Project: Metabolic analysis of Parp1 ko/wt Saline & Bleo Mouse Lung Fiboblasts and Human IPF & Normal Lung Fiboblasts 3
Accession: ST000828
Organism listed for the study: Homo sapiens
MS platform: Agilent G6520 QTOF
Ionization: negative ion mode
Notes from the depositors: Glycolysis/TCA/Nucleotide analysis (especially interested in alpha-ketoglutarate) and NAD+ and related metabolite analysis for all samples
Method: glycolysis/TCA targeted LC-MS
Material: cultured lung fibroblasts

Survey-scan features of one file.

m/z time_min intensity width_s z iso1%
967.998 3.71 2.4e3 318 - -
121.032 3.71 1.2e3 36 - -
941.003 3.73 2.2e3 20 1 16
116.971 3.73 2.0e3 28 - -
150.934 3.73 1.3e3 9 - -
311.168 3.76 1.5e3 20 - -
171.101 3.83 1.3e3 37 - -
249.035 3.84 5.6e3 100 - -
285.100 3.88 3.5e3 450 - -
345.091 3.89 1.1e3 15 - -
171.137 3.91 1.9e3 76 - -
311.294 3.93 2.0e3 16 1 24
263.051 3.94 1.6e3 7 - -
248.972 3.96 1.1e4 102 - -
345.087 4.01 1.1e3 71 - -
283.264 4.16 2.8e5 16 1 20
379.251 4.16 5.4e3 16 1 25
227.203 4.16 1.8e3 6 1 22
380.251 4.16 1.4e3 18 - -
319.240 4.17 1.2e3 16 - -
281.249 4.22 2.0e3 11 - -
281.247 4.29 2.1e3 73 - -
269.247 4.31 2.8e3 19 1 30
255.232 4.42 5.9e4 20 1 18
351.224 4.42 1.3e3 10 - -
208.937 4.46 1.1e3 9 - -
121.033 4.47 1.4e3 37 - -
171.102 4.49 1.2e3 16 - -
274.051 4.52 1.5e3 82 - -
241.216 4.54 2.6e3 151 - -
1007.999 4.56 1.1e3 45 1 29
217.003 4.59 3.1e3 81 - -
263.053 4.61 1.7e3 39 - -
297.244 4.64 1.2e3 23 - -
121.033 4.77 1.4e3 24 - -
227.201 4.79 3.8e3 26 1 21
248.043 4.79 1.9e3 97 - -
194.905 4.82 1.9e3 99 - -
171.135 4.84 1.8e3 18 - -
171.101 4.84 1.1e3 46 - -
235.179 4.90 1.2e3 65 - -
208.071 4.97 1.8e3 209 - -
345.088 5.04 1.3e3 103 - -
248.041 5.10 1.9e3 21 - -
241.218 5.12 2.0e3 4 - -
1008.001 5.14 1.2e3 41 - -
241.215 5.17 1.8e3 12 - -
121.030 5.19 1.2e3 4 - -
208.934 5.20 1.3e3 130 - -
171.137 5.25 1.9e3 55 - -
154.946 5.25 1.5e3 252 - -
274.053 5.28 1.5e3 15 - -
199.169 5.33 1.2e3 38 - -
284.267 5.38 1.7e3 143 - -
207.069 5.42 1.0e4 491 - -
174.990 5.42 1.2e3 46 - -
217.002 5.43 3.6e3 64 - -
150.934 5.45 1.3e3 96 - -
274.051 5.57 1.7e3 101 - -
253.216 5.60 1.4e3 301 - -
208.934 5.62 1.5e3 41 - -
248.044 5.65 1.8e3 10 - -
171.101 5.73 1.1e3 100 - -
154.948 5.78 1.4e3 7 - -
728.995 6.01 1.9e3 148 - -
693.971 6.01 1.3e3 163 - -
208.935 6.03 1.2e3 14 - -
217.004 6.08 2.8e3 16 - -
281.249 6.10 1.2e3 14 - -
194.907 6.15 1.6e3 11 - -
208.070 6.31 1.3e3 9 - -
1008.003 6.40 1.2e3 67 - -
1007.995 6.59 1.2e3 11 - -
263.052 6.68 2.0e3 118 - -
241.216 6.73 2.1e3 397 - -
284.265 6.76 1.7e3 15 - -
171.137 6.78 2.2e3 74 - -
261.056 6.81 4.7e3 575 - -
128.033 6.83 1.4e3 19 - -
345.089 6.83 1.1e3 40 - -
1008.001 6.86 1.3e3 80 - -
116.928 6.93 1.4e3 137 - -
121.033 6.98 1.4e3 47 - -
157.122 7.01 4.1e3 141 1 14
194.907 7.07 1.7e3 12 - -
263.054 7.09 1.7e3 23 - -
897.018 7.09 1.2e3 128 - -
194.905 7.27 1.8e3 136 - -
274.051 7.34 1.5e3 59 - -
263.053 7.37 1.6e3 41 - -
227.200 7.39 1.5e3 13 - -
469.362 7.46 1.5e3 19 1 38
208.070 7.51 1.5e3 199 - -
175.042 7.52 1.4e4 526 - -
171.102 7.54 1.4e3 28 - -
121.030 7.64 1.2e3 28 - -
171.137 7.69 2.0e3 127 - -
284.267 7.69 1.5e3 60 - -
715.972 7.72 1.2e3 66 - -
176.044 7.74 2.3e3 419 - -
116.971 7.74 1.4e3 144 - -
129.091 7.75 1.8e3 21 - -
253.216 7.75 1.2e3 20 - -
270.209 7.75 1.2e3 8 - -
345.088 7.82 1.3e3 76 - -
270.205 7.84 1.3e3 7 - -
263.051 7.89 1.3e3 8 - -
1008.002 7.90 1.2e3 51 - -
121.032 7.94 1.2e3 59 - -
253.219 7.95 1.5e3 24 - -
193.053 8.02 2.5e3 329 - -
274.049 8.04 1.4e3 17 - -
263.054 8.12 1.6e3 11 - -
115.075 8.20 1.9e3 53 - -
171.101 8.33 1.2e3 32 - -
176.988 8.38 1.2e3 96 - -
263.050 8.45 1.6e3 14 - -
242.175 8.48 1.5e4 15 1 16
278.151 8.48 2.5e3 16 - -
248.044 8.52 2.0e3 9 - -
1042.040 8.52 1.5e3 272 - -
263.053 8.58 1.6e3 150 - -
345.089 8.58 1.4e3 63 - -
984.005 8.62 1.9e3 15 - -
284.265 8.63 1.6e3 8 - -
807.988 8.70 2.2e3 41 - -
305.019 8.70 1.4e3 17 - -
193.053 8.73 2.5e3 118 - -
256.235 8.86 2.5e3 134 - -
227.201 8.86 1.7e3 46 - -
983.997 8.88 2.2e3 57 - -
1008.010 8.88 1.2e3 17 - -
228.161 8.98 2.4e3 7 - -
274.051 9.10 1.8e3 70 - -
122.031 9.10 1.3e3 17 - -
1042.037 9.11 2.1e3 49 1 20
77.039 9.13 1.5e3 9 - -
121.029 9.15 1.3e4 17 - -
227.200 9.16 2.0e3 11 - -
176.042 9.18 1.5e3 6 - -
124.006 9.20 3.5e3 17 - -
284.266 9.20 1.7e3 112 - -
258.917 9.35 1.1e3 22 - -
194.907 9.38 1.2e3 13 - -
345.085 9.39 1.5e3 12 - -
959.971 9.39 1.2e3 14 - -
194.904 9.48 1.2e3 69 - -
253.216 9.49 1.5e3 95 - -
214.144 9.53 1.5e3 18 - -
241.216 9.56 1.4e3 6 - -
274.051 9.59 1.8e3 23 - -
152.002 9.61 1.4e3 14 - -
263.056 9.66 1.5e3 22 - -
248.042 9.79 2.3e3 305 - -
154.946 9.81 1.4e3 204 - -
171.137 9.94 1.6e3 13 - -
248.044 9.99 1.9e3 5 - -
345.086 9.99 1.2e3 12 - -
581.951 10.02 1.2e3 9 - -
345.089 10.12 1.4e3 48 - -
274.051 10.14 2.0e3 166 - -
143.106 10.16 1.7e3 221 - -
249.036 10.26 7.1e3 617 - -
247.040 10.31 1.6e4 688 - -
171.137 10.56 1.6e3 60 - -
208.070 10.56 1.1e3 19 - -
345.086 10.57 1.4e3 19 - -
227.201 10.60 1.3e3 97 - -
1062.017 10.75 1.4e3 92 - -
284.266 10.77 1.4e3 25 - -
263.055 10.79 1.5e3 8 - -
248.043 10.80 2.4e3 133 - -
210.930 10.80 1.2e3 45 - -
299.004 11.00 1.2e3 22 - -
121.033 11.02 1.1e3 7 - -
285.102 11.04 1.9e3 4 - -
263.052 11.05 1.6e3 89 - -
128.034 11.30 2.1e3 52 - -
171.137 11.32 1.8e3 86 - -
285.099 11.37 1.7e3 58 - -
345.089 11.43 1.5e3 104 - -
115.075 11.43 1.3e3 124 - -
983.999 11.47 1.2e3 36 - -
256.235 11.67 2.0e3 51 - -
284.267 11.72 1.5e3 185 - -
195.809 11.75 1.1e3 16 - -
121.030 11.93 1.1e3 36 - -
193.053 11.95 1.5e3 64 - -
984.007 12.16 1.1e3 45 - -
197.807 12.20 1.1e3 108 - -
116.971 12.30 1.5e3 44 - -
217.002 12.41 5.0e3 506 - -
59.014 12.41 3.7e3 161 - -
141.016 12.53 1.3e4 146 1 6
227.200 12.54 1.4e3 32 - -
263.053 12.54 1.2e3 37 - -
285.099 12.58 1.6e3 160 - -
232.923 12.68 1.4e3 31 - -
194.905 12.79 1.3e3 37 - -
248.045 12.84 1.4e3 8 - -
256.235 12.86 2.2e3 272 - -
241.214 12.89 1.4e3 9 - -
171.101 12.96 1.4e3 26 - -
143.106 12.99 1.2e3 81 - -
176.984 13.04 1.2e3 75 - -
263.056 13.09 1.1e3 5 - -
285.097 13.14 1.2e3 12 - -
232.924 13.27 1.3e3 25 - -
227.201 13.29 1.3e3 30 - -
241.216 13.32 1.3e3 57 - -
194.908 13.37 1.1e3 10 - -
263.054 13.42 1.2e3 9 - -
195.811 13.46 1.1e3 51 - -
171.137 13.57 1.2e3 106 - -
263.052 13.82 1.1e3 71 - -
194.906 13.85 1.4e3 47 - -
248.043 13.90 1.9e3 79 - -
983.993 13.92 1.1e3 8 - -
241.216 14.10 1.5e3 107 - -
857.973 14.32 1.4e3 409 - -
274.051 14.38 1.5e3 91 - -
194.905 14.42 1.2e3 27 - -
345.088 14.47 1.2e3 90 - -
194.904 14.50 1.9e3 9 - -
197.807 14.53 1.3e3 192 - -
174.954 14.65 2.0e3 39 - -
234.920 14.65 1.5e3 89 - -
274.049 14.91 1.2e3 16 - -
983.994 14.93 1.1e3 8 - -
285.098 15.03 1.2e3 8 - -
325.017 15.11 1.5e3 116 - -
984.006 15.13 1.2e3 30 - -
285.098 15.15 1.2e3 20 - -
174.954 15.16 1.1e3 10 - -
325.019 15.18 1.8e3 8 - -
209.933 15.18 1.2e3 54 - -
339.033 15.18 1.1e3 59 - -
171.136 15.20 1.2e3 69 - -
174.955 15.36 1.4e3 9 - -
984.002 15.51 1.3e3 30 - -
258.919 15.59 1.9e3 47 - -
171.137 15.74 1.2e3 43 - -
288.909 15.88 2.6e3 97 - -
807.989 15.88 1.4e3 96 - -
896.015 15.89 1.7e3 12 - -
939.998 15.89 1.5e3 6 - -
305.023 15.89 1.2e3 7 - -
325.017 15.91 1.2e3 35 - -
984.000 15.97 1.1e3 17 - -
249.034 16.04 3.1e3 34 - -
121.030 16.09 1.1e3 13 - -
286.911 16.12 4.4e3 148 - -
312.905 16.14 1.3e3 55 - -
227.202 16.17 1.2e3 7 - -
209.934 16.19 1.4e3 94 - -
174.953 16.19 1.1e3 66 - -
232.924 16.22 6.5e3 146 - -
307.078 16.31 1.3e3 26 - -
210.931 16.32 4.5e3 176 - -
143.107 16.32 1.1e3 77 - -
306.075 16.36 7.4e3 24 - -
193.052 16.37 1.2e3 17 - -
312.908 16.42 1.2e3 22 - -
330.918 16.44 1.3e3 40 - -
256.235 16.47 2.0e3 110 1 13
248.076 16.50 1.2e3 13 - -
285.098 16.54 1.2e3 35 - -
171.136 16.55 1.1e3 73 - -
312.906 16.60 1.4e3 35 - -
258.920 16.72 2.7e3 97 1 21
227.203 16.75 1.3e3 15 - -
309.100 16.82 1.5e3 14 - -
330.922 16.82 1.2e3 9 - -
174.040 16.84 2.5e3 9 - -
261.057 16.90 1.7e3 47 - -
235.046 16.90 1.2e3 13 - -
187.097 16.90 1.1e3 17 - -
133.011 16.94 1.4e3 14 - -
193.053 16.94 1.4e3 54 - -
249.036 16.97 2.3e3 12 - -
330.916 16.97 1.3e3 21 - -
807.993 16.97 1.2e3 7 - -
984.003 17.10 1.1e3 35 - -
265.041 17.13 2.6e4 13 - -
420.995 17.13 2.0e3 9 1 16
96.967 17.15 1.9e3 15 - -
343.019 17.15 1.5e3 12 - -
173.957 17.15 1.1e3 63 - -
259.021 17.17 8.8e3 16 1 8
264.040 17.18 1.7e3 14 - -
363.008 17.20 1.9e3 8 - -
252.914 17.22 2.5e3 8 - -
174.947 17.23 1.4e3 7 - -
198.957 17.25 1.3e3 8 - -
288.948 17.28 6.0e3 9 - -
287.951 17.28 1.7e3 9 - -
270.935 17.30 1.2e3 11 - -
198.953 17.30 1.1e3 15 - -
176.044 17.45 1.2e3 199 - -
171.137 17.50 1.2e3 14 - -
173.956 17.52 1.3e3 24 - -
330.916 17.57 1.4e3 45 - -
121.029 17.57 1.3e3 27 - -
165.019 17.58 1.1e3 17 - -
112.936 17.67 1.7e3 9 - -
234.919 17.78 1.6e3 54 - -
174.951 17.83 3.0e3 36 - -
959.977 17.86 1.6e3 375 - -
755.982 17.86 1.1e3 136 - -
171.136 17.96 1.2e3 114 - -
288.912 18.01 1.7e3 26 - -
157.124 18.05 2.0e3 12 - -
330.918 18.16 1.3e3 22 - -
176.895 18.20 1.6e3 18 - -
194.905 18.21 9.9e3 20 - -
136.891 18.21 4.5e3 19 - -
272.882 18.21 2.5e3 21 - -
116.928 18.21 1.6e3 14 - -
176.893 18.21 1.3e3 11 - -
134.894 18.23 1.1e4 20 - -
195.904 18.23 2.0e3 7 - -
196.902 18.23 1.2e3 10 - -
827.985 18.28 1.4e3 65 - -
135.894 18.28 1.4e3 18 - -
984.001 18.28 1.3e3 9 - -
261.057 18.29 1.7e3 71 - -
195.906 18.29 1.5e3 7 - -
136.935 18.34 1.6e3 59 - -
209.934 18.38 1.4e3 100 - -
285.099 18.43 1.3e3 130 - -
234.922 18.46 1.3e3 51 - -
984.009 18.59 1.2e3 28 - -
312.906 18.76 1.6e3 185 - -
343.071 18.78 5.5e3 18 - -
344.074 18.83 1.7e3 17 - -
517.037 18.83 1.3e3 16 - -
249.036 18.84 2.5e3 135 - -
256.235 18.89 1.5e3 122 - -
234.921 18.91 1.3e3 22 - -
984.007 18.96 1.2e3 38 - -
285.099 18.97 1.3e3 40 - -
174.954 19.01 1.7e3 44 - -
173.958 19.04 1.4e3 19 - -
377.995 19.22 1.5e3 15 - -
136.937 19.22 1.3e3 9 - -
193.053 19.22 1.3e3 65 - -
115.075 19.22 1.3e3 16 - -
179.028 19.24 2.1e3 14 - -
487.283 19.24 1.5e3 448 1 38
197.039 19.26 9.8e4 15 - -
301.012 19.26 1.3e4 18 1 8
300.015 19.26 3.6e3 17 - -
196.036 19.26 2.6e3 16 - -
191.019 19.27 3.0e4 18 1 8
134.036 19.27 2.5e3 16 - -
377.991 19.27 1.5e3 22 - -
116.025 19.29 1.3e4 15 - -
378.989 19.29 5.4e3 21 1 16
431.112 19.29 2.1e3 17 1 25
111.007 19.29 2.0e3 15 - -
261.054 19.29 1.3e3 8 - -
416.100 19.29 1.2e3 22 - -
417.095 19.31 3.8e3 22 1 18
199.042 19.31 2.1e3 14 - -
372.969 19.32 1.9e3 33 - -
294.992 19.36 4.0e3 28 1 17
411.075 19.36 1.6e3 28 - -
285.100 19.46 1.3e3 45 - -
284.266 19.59 1.2e3 129 - -
983.996 19.60 1.2e3 16 - -
330.917 19.67 1.9e3 45 - -
288.912 19.67 1.8e3 7 - -
249.037 19.85 2.4e3 319 - -
441.038 19.95 5.2e3 14 - -
285.098 20.17 1.3e3 19 - -
959.975 20.20 1.1e3 23 - -
780.031 20.22 1.2e3 12 - -
294.993 20.23 1.1e3 41 - -
256.235 20.30 1.5e3 163 - -
959.985 20.42 1.7e3 11 - -
827.985 20.42 1.3e3 59 - -
330.916 20.48 1.8e3 89 - -
233.923 20.48 1.3e3 85 - -
285.100 20.50 1.4e3 20 - -
984.010 20.55 1.2e3 30 - -
288.909 20.68 1.8e3 68 - -
984.002 20.68 1.1e3 13 - -
959.977 20.70 1.1e3 22 - -
285.098 20.78 1.4e3 34 - -
210.931 20.80 4.6e3 469 - -
233.924 20.80 1.1e3 66 - -
234.923 20.83 1.1e3 61 - -
248.971 20.86 2.1e3 65 - -
258.920 20.90 3.3e3 457 - -
193.052 20.91 1.1e3 35 - -
312.906 20.95 1.8e3 50 - -
288.909 21.03 1.7e3 19 - -
896.016 21.06 1.6e3 58 - -
1176.235 21.06 1.2e3 35 1 38
959.979 21.20 1.3e3 33 - -
